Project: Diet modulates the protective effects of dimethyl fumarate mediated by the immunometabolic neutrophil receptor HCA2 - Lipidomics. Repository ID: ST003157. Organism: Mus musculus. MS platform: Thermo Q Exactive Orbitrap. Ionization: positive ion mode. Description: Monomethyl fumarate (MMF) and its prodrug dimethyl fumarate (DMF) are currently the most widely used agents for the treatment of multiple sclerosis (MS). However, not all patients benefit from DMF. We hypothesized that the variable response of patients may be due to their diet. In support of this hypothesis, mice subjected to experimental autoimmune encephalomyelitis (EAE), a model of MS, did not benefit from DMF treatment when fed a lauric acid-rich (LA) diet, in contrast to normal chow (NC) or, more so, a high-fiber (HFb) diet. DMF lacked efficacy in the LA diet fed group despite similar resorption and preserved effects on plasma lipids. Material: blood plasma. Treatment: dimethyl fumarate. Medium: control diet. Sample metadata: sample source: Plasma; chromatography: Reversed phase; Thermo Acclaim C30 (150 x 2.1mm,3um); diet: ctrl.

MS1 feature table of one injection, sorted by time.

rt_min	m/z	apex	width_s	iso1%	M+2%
21.65	663.608	1.1e6	14	-	-
21.69	1308.160	7.0e6	11	97	-
21.69	893.794	6.8e6	19	65	-
21.69	744.665	5.7e6	11	-	-
21.69	964.875	5.5e6	14	87	-
21.69	919.810	5.4e6	14	63	-
21.69	707.653	2.7e6	11	-	-
21.69	1008.896	2.2e6	14	68	-
21.69	1927.784	1.7e6	11	-	-
21.69	990.892	1.4e6	11	-	-
21.69	615.571	1.3e6	28	-	-
21.74	1348.186	1.0e7	11	98	67
21.74	963.836	8.4e6	11	-	-
21.74	1372.269	7.7e6	14	-	-
21.74	1279.203	6.7e6	28	53	-
21.74	938.856	6.7e6	14	78	-
21.74	940.869	6.2e6	25	68	-
21.74	607.566	4.0e6	14	44	-
21.74	1010.910	2.8e6	9	-	-
21.74	1155.027	2.4e6	11	-	-
21.74	1045.967	2.2e6	14	77	-
21.74	945.823	2.1e6	14	64	-
21.74	659.598	1.5e6	14	44	-
21.74	661.613	1.2e6	11	-	-
21.74	1374.196	1.1e6	22	-	-
21.74	997.898	7.7e5	11	-	-
21.78	989.850	4.5e6	17	61	-
21.83	920.863	5.7e6	11	55	-
21.83	1968.823	3.2e6	11	-	-
21.83	832.812	2.1e6	11	38	-
21.88	864.837	9.9e6	14	68	-
21.88	946.880	7.1e6	17	63	-
21.88	942.885	6.2e6	23	67	-
21.88	287.273	5.5e6	14	-	-
21.88	972.895	5.1e6	17	64	-
21.88	651.607	4.2e6	22	57	-
21.88	894.848	3.1e6	14	78	-
21.88	869.794	3.1e6	14	64	-
21.88	899.842	2.8e6	20	50	-
21.88	663.454	1.6e6	90	-	-
21.88	327.304	9.5e5	11	-	-
21.93	617.586	9.7e6	14	42	-
21.93	737.695	4.4e6	14	66	-
21.93	921.824	3.8e6	17	77	-
21.93	998.912	2.5e6	14	67	-
21.93	873.824	1.5e6	28	-	-
21.93	301.288	1.4e6	11	-	-
21.93	948.844	8.3e5	22	-	-
21.97	1341.295	8.5e6	11	46	-
21.97	1929.796	8.4e6	14	141	-
21.97	993.939	8.0e6	11	78	-
21.97	895.809	7.5e6	11	61	-
21.97	647.574	6.4e6	14	49	-
21.97	1964.872	3.4e6	11	-	-
21.97	746.681	3.0e6	11	-	-
21.97	992.904	2.6e6	11	-	-
21.97	968.845	9.0e5	11	-	-
22.02	908.864	1.0e7	11	65	-
22.02	1906.808	9.8e6	8	68	-
22.02	1291.207	9.8e6	11	92	-
22.02	682.649	9.4e6	11	52	-
22.02	1936.767	5.7e6	11	154	99
22.02	1339.206	5.2e6	8	85	-
22.02	965.852	3.3e6	14	45	-
22.02	687.604	3.3e6	11	57	-
22.02	1338.204	3.0e6	11	-	-
22.02	966.885	2.7e6	28	86	-
22.02	1290.208	2.7e6	11	-	-
22.02	1034.970	2.6e6	11	-	-
22.02	991.867	2.6e6	14	-	-
22.02	1962.774	2.5e6	8	180	-
22.02	939.834	2.1e6	20	-	-
22.02	1942.804	1.7e6	25	-	-
22.02	878.855	1.5e6	11	-	-
22.02	930.886	1.4e6	8	45	-
22.02	913.820	1.4e6	8	-	-
22.02	1157.041	8.6e5	25	-	-
22.02	926.860	5.5e5	28	-	-
22.06	896.771	9.5e6	17	61	-
22.06	902.816	8.9e6	11	55	-
22.06	1312.190	7.5e6	14	93	52
22.06	922.786	7.5e6	14	-	-
22.06	924.800	5.7e6	20	-	-
22.06	1012.927	5.6e6	17	69	-
22.06	1348.266	5.2e6	11	67	-
22.06	920.771	4.9e6	22	-	-
22.06	848.771	4.8e6	14	63	-
22.06	1951.785	3.8e6	9	-	-
22.06	946.785	3.4e6	22	-	-
22.06	968.900	3.1e6	23	79	-
22.06	1314.279	2.8e6	11	101	-
22.06	719.574	2.4e6	9	61	-
22.06	928.833	2.4e6	17	-	-
22.06	1296.160	2.2e6	9	115	-
22.06	1977.795	2.1e6	9	65	-
22.06	656.635	2.0e6	9	-	-
22.06	1322.173	1.9e6	9	-	-
22.06	1353.224	1.9e6	14	-	-
22.06	904.871	1.8e6	11	67	-
22.06	907.771	1.3e6	9	-	-
22.06	579.571	1.1e6	28	-	-
22.06	973.855	1.0e6	17	-	-
22.06	697.670	1.0e6	22	-	-
22.11	1286.177	5.7e6	11	98	59
22.11	970.917	5.5e6	17	67	-
22.11	948.896	5.2e6	11	67	-
22.11	397.383	4.0e6	14	-	-
22.11	645.619	3.7e6	20	47	-
22.11	922.880	3.2e6	14	55	-
22.11	975.872	2.1e6	14	-	-
22.11	947.840	1.3e6	28	-	-
22.11	672.638	9.5e5	22	-	-
22.11	953.849	9.4e5	11	68	-
22.11	995.921	6.2e5	20	-	-
22.11	865.801	6.1e5	11	-	-
22.16	949.858	7.4e6	14	68	-
22.16	974.912	4.7e6	14	59	-
22.16	1000.927	2.3e6	14	84	-
22.16	648.638	2.1e6	9	-	-
22.16	901.860	1.2e6	14	-	-
22.16	979.868	1.2e6	9	-	-
22.16	927.876	1.2e6	9	69	-
22.16	876.849	9.6e5	9	-	-
22.16	1550.439	4.6e5	11	-	-
22.16	1026.945	3.3e5	14	-	-
22.16	606.555	3.3e5	11	-	-
22.21	621.619	7.6e6	14	43	9
22.21	866.856	7.3e6	8	61	18
22.21	871.812	6.6e6	8	63	-
22.21	1040.961	8.6e5	17	-	-
22.21	944.850	5.0e5	11	-	-
22.21	552.508	5.0e5	11	-	-
22.21	1481.274	4.5e5	11	-	-
22.21	1524.424	4.3e5	11	-	-
22.21	1576.459	3.4e5	8	-	-
22.21	1533.303	3.2e5	14	-	-
22.21	1552.455	2.4e5	22	-	-
22.21	1045.917	2.2e5	20	-	-
22.25	962.914	8.3e6	14	68	24
22.25	967.869	2.7e6	8	63	19
22.25	1354.239	2.0e6	14	97	-
22.25	993.885	2.0e6	14	45	-
22.25	1019.900	1.3e6	14	-	-
22.25	701.622	1.2e6	17	52	-
22.25	999.874	5.0e5	17	70	-
22.25	1507.290	4.0e5	14	96	53
22.25	848.845	3.2e5	11	-	-
22.30	988.929	8.1e6	17	67	-
22.30	936.898	5.4e6	11	64	24
22.30	1014.945	4.1e6	14	75	-
22.30	1350.287	2.5e6	14	-	-
22.30	941.854	1.4e6	11	-	-
22.30	906.887	1.2e6	11	54	-
22.30	1974.877	1.0e6	14	-	-
22.30	2006.850	9.2e5	11	151	-
22.30	911.843	8.4e5	14	68	-
22.30	1949.863	7.2e5	14	-	-
22.30	1987.878	6.1e5	14	-	-
22.30	1352.297	6.0e5	11	-	-
22.30	958.920	5.7e5	14	76	-
22.30	633.618	4.5e5	11	-	-
22.35	1980.837	1.0e7	11	138	100
22.35	1263.192	9.3e6	11	97	48
22.35	1975.885	7.6e6	11	135	-
22.35	670.651	4.7e6	11	-	-
22.35	675.606	3.2e6	11	53	-
22.35	673.651	1.8e6	14	52	-
22.35	932.904	1.1e6	14	69	-
22.35	607.604	1.0e6	11	-	-
22.35	880.872	9.1e5	11	65	-
22.35	996.935	8.7e5	17	63	-
22.35	1348.192	6.9e5	17	89	52
22.35	885.827	6.8e5	11	63	-
22.35	888.877	5.7e5	11	-	-
22.35	937.858	4.5e5	11	89	-
22.35	635.636	4.1e5	14	-	-
22.35	1092.991	3.8e5	8	-	-
22.35	256.301	3.7e5	118	-	-
22.35	893.833	2.5e5	11	-	-
22.35	823.517	2.0e5	79	-	-
22.39	946.920	5.9e6	15	65	22
22.39	976.928	2.0e6	11	65	22
22.39	950.914	1.6e6	14	55	18
22.39	1002.945	1.1e6	16	72	-
22.39	1338.288	7.7e5	11	-	-
22.39	998.950	6.3e5	14	-	-
22.39	862.861	5.9e5	20	64	-
22.39	1028.961	5.6e5	14	81	-
22.39	981.884	5.5e5	14	59	-
22.39	1994.853	4.6e5	11	151	-
22.39	929.888	4.5e5	25	-	-
22.39	867.818	3.2e5	11	-	-
22.39	1989.900	2.9e5	14	-	-
22.44	920.905	7.0e6	12	67	22
22.44	925.860	6.6e6	12	64	21
22.44	647.636	4.6e6	14	49	-
22.44	951.876	3.7e6	17	65	23
22.44	972.936	2.8e6	15	72	25
22.44	977.891	1.8e6	15	69	-
22.44	1342.241	1.3e6	11	102	57
22.44	675.667	7.1e5	12	51	-
22.44	903.879	6.7e5	16	63	-
22.44	1212.996	6.7e5	8	94	-
22.44	955.870	4.5e5	11	63	-
22.44	1007.902	3.3e5	11	60	-
22.44	1578.473	3.3e5	17	-	-
22.44	836.846	3.2e5	11	57	-
22.44	1217.951	2.6e5	10	94	-
22.44	955.911	2.2e5	10	-	-
22.44	1119.011	2.0e5	10	-	-
22.49	621.621	5.7e6	11	44	-
22.49	894.891	3.6e6	9	62	22
22.49	1068.997	6.7e5	20	78	-
22.53	899.846	4.1e6	9	65	-
22.53	990.949	2.2e6	10	70	26
22.53	649.653	1.4e6	16	44	-
22.53	1042.980	8.8e5	15	74	-
22.55	1016.960	1.2e6	31	70	-
22.55	1095.013	1.1e6	9	80	-
22.55	995.905	8.3e5	9	69	24
22.55	1021.920	5.0e5	14	62	-
22.55	1099.968	4.6e5	9	74	-
22.55	316.188	4.4e5	875	-	-
22.55	1047.935	3.6e5	12	65	22
22.58	964.934	1.8e6	11	65	24
22.58	969.890	6.7e5	11	65	-
22.61	939.879	4.5e5	10	61	18
22.61	934.924	4.1e5	10	67	22
22.64	1331.260	2.5e6	10	110	57
22.64	1336.213	5.8e5	10	107	53
22.64	913.864	4.5e5	10	61	20
22.64	635.638	3.4e5	10	-	-
22.64	908.908	3.1e5	8	63	30
22.64	1073.952	2.3e5	17	74	-
22.64	960.939	2.2e5	15	-	-
22.64	1083.016	2.0e5	16	85	-
22.67	1004.966	3.5e5	13	62	-
22.67	1121.029	2.7e5	13	73	-
22.67	1056.997	2.4e5	13	81	-
22.70	974.955	9.6e5	16	71	26
22.70	979.910	8.9e5	16	65	25
22.70	1109.029	2.8e5	9	84	-
22.72	978.949	3.9e5	14	56	18
22.72	1000.970	3.1e5	17	67	-
22.72	1030.981	2.4e5	16	74	-
22.72	1005.924	2.3e5	14	73	-
22.74	675.670	7.4e5	12	50	-
22.74	1147.045	2.1e5	11	66	-
22.77	953.894	1.8e6	11	69	22
22.77	948.939	1.7e6	11	69	24
22.79	649.654	1.4e6	10	46	12
22.79	1097.029	9.9e5	10	75	-
22.79	1101.984	4.0e5	11	83	-
22.81	927.878	1.5e6	10	67	21
22.81	922.923	1.1e6	10	64	22
22.81	1071.013	8.3e5	11	79	28
22.81	1075.968	3.5e5	11	74	32
22.81	677.685	2.5e5	10	57	-
22.85	1123.045	1.0e6	8	77	34
22.85	1018.981	4.7e5	11	68	29
22.85	1128.000	4.4e5	8	85	33
22.85	1023.936	2.1e5	11	74	28
22.88	992.965	6.4e5	9	71	27
22.88	997.921	2.5e5	9	68	-
22.91	1044.997	4.3e5	16	75	-
22.91	1049.953	2.0e5	16	63	17
22.93	1399.322	3.7e5	9	105	58
22.93	1111.044	2.9e5	9	85	32
22.96	1085.028	2.4e5	12	84	-
23.08	976.970	4.7e5	10	70	25
23.08	981.925	4.6e5	9	72	23
23.08	1073.028	3.5e5	15	72	29
23.11	1125.059	9.9e5	10	78	33
23.11	1130.014	4.6e5	10	72	32
23.13	1099.044	7.9e5	11	79	30
23.13	955.908	4.8e5	9	59	22
23.13	1103.999	3.6e5	11	75	30
23.13	677.686	3.0e5	11	54	12
23.16	950.954	3.6e5	9	69	23
23.16	1151.074	2.4e5	9	87	-
23.16	1047.012	2.4e5	12	80	28
23.21	1020.996	4.1e5	11	80	25
23.21	1025.951	2.1e5	11	66	27
23.38	1127.075	3.1e5	14	84	-
23.40	1101.059	3.0e5	10	75	32
23.45	1153.090	2.7e5	10	83	37
23.92	369.352	2.6e6	6	29	4
23.92	690.621	2.2e6	6	50	13
23.92	695.576	2.2e6	6	50	13
23.92	877.808	5.7e5	6	40	13
23.92	671.576	4.7e5	8	49	22
23.92	719.577	4.4e5	42	52	17
25.37	1501.421	3.9e5	10	114	68
25.37	1506.375	2.2e5	11	111	67
25.91	1529.453	2.3e5	10	122	72
25.93	1569.484	2.1e5	11	124	85
26.38	671.575	2.1e5	6	51	-
26.51	1598.518	2.3e5	9	55	28
27.75	695.575	4.4e5	5	51	-
27.75	690.620	3.9e5	5	47	-
27.75	874.787	3.3e5	5	58	-
27.75	900.803	2.5e5	5	65	-
27.75	872.772	2.1e5	5	59	-
27.75	898.789	2.0e5	5	58	-
27.94	695.575	8.1e5	7	47	14
27.94	369.352	4.0e5	7	32	-
27.94	876.802	3.8e5	7	62	24
27.94	690.619	3.1e5	6	52	-
27.96	874.787	3.0e5	7	53	-
28.32	695.575	4.9e5	5	46	-
29.66	369.351	1.3e6	6	28	-
29.66	690.619	9.2e5	6	49	-
29.66	695.574	6.6e5	7	49	12
29.66	876.801	4.6e5	6	58	24
29.66	874.786	3.4e5	9	59	-
29.66	900.802	2.1e5	9	56	-
30.84	369.351	3.4e5	6	23	-
30.84	695.574	2.8e5	6	52	-
30.84	690.619	2.6e5	6	-	-
30.84	874.786	2.1e5	10	68	-
32.90	369.351	2.1e5	7	30	-
32.90	695.574	2.0e5	5	55	-
33.65	695.574	2.0e5	5	55	-
34.00	521.512	2.6e5	878	-	-
35.79	608.616	3.0e5	410	-	-
35.81	520.527	2.6e5	408	39	-
36.17	636.647	2.4e5	388	-	-
36.32	492.496	5.1e5	443	-	-
36.43	552.553	5.2e5	433	41	-
36.43	549.543	2.3e5	875	-	-
36.50	464.464	5.7e5	430	34	-
36.50	524.522	4.4e5	459	-	-
36.50	580.585	3.6e5	397	-	-
36.61	493.499	1.9e5	427	-	-
36.74	988.827	9.6e5	9	12	-
36.74	920.839	9.5e5	9	12	-
36.74	852.852	9.1e5	9	12	-
36.74	716.877	9.0e5	9	9	-
36.74	702.861	8.7e5	9	8	-
36.74	648.890	8.7e5	9	-	-
36.74	566.887	8.6e5	9	7	-
36.74	256.299	8.5e5	9	17	-
36.74	634.874	8.3e5	9	11	-
36.74	838.836	8.2e5	9	10	-
36.74	580.902	8.1e5	9	9	-
36.74	1056.814	8.0e5	9	20	-
36.74	444.928	7.8e5	9	8	-
36.74	784.864	7.5e5	9	-	-
36.74	906.823	7.5e5	9	15	-
36.74	498.900	7.4e5	9	-	-
36.74	430.912	7.3e5	9	-	-
36.74	770.849	7.1e5	9	15	-
36.74	512.915	6.5e5	9	-	-
36.74	1124.802	6.4e5	9	19	-
36.74	974.811	6.4e5	9	18	-
36.74	1042.797	5.5e5	9	19	-
36.74	1192.788	4.8e5	9	33	-
36.74	1110.785	4.5e5	9	-	-
36.74	1002.843	4.5e5	9	14	-
36.74	866.868	4.4e5	9	-	-
36.74	934.856	4.3e5	9	15	-
36.74	1070.830	4.2e5	9	15	-
36.74	1260.775	3.7e5	9	30	-
36.74	1138.818	3.5e5	9	18	-
36.74	798.880	3.3e5	9	-	-
36.74	1206.806	3.1e5	9	-	-
36.74	730.893	3.0e5	10	-	-
36.74	1178.773	2.9e5	9	-	-
36.74	1328.763	2.7e5	9	45	-
36.74	594.918	2.4e5	10	-	-
36.74	458.944	2.4e5	10	-	-
36.74	1246.759	2.3e5	11	-	-
36.74	662.906	2.3e5	10	-	-
36.74	1396.750	2.2e5	11	-	-
36.74	954.833	2.2e5	10	-	-
36.74	1022.821	2.1e5	9	-	-
36.74	1274.793	2.1e5	9	47	-
36.74	526.931	2.1e5	9	-	-
36.74	947.825	1.9e5	10	28	-
36.74	1090.808	1.9e5	9	-	-
36.79	331.044	3.4e5	8	-	-
36.79	411.093	2.4e5	11	-	-
36.79	353.026	2.2e5	6	-	-
